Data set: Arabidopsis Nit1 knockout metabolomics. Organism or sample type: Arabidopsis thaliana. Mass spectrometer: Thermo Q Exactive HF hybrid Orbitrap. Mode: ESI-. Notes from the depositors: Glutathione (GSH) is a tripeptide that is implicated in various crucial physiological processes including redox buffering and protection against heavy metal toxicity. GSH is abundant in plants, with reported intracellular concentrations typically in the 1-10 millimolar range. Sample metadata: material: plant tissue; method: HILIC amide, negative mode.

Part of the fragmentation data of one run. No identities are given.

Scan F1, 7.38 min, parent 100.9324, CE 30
53.0780 <3>
55.0176 <26>
73.0282 <15>
100.9325 <100>

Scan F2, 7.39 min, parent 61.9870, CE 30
61.9870 <100>

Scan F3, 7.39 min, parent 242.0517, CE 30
61.9871 <100>

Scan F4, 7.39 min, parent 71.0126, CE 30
53.0020 <6>
71.0126 <100>

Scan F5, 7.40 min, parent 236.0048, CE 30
61.9871 <100>
142.9977 <10>

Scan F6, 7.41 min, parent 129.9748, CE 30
54.7568 <2>
55.2654 <2>
59.0248 <2>
61.9871 <100>
62.3661 <3>
64.1967 <3>
71.1901 <3>
71.3040 <2>

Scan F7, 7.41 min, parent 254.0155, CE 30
61.9871 <100>

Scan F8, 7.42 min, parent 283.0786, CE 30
56.4457 <1>
61.9871 <100>
87.9076 <1>
163.5505 <1>
280.9773 <1>

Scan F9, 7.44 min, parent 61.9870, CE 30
61.9871 <100>

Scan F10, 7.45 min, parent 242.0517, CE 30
61.9871 <100>
217.3350 <1>

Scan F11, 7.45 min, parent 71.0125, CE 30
51.6219 <3>
53.0020 <4>
71.0126 <100>

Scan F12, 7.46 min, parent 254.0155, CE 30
61.9871 <100>
142.9979 <1>
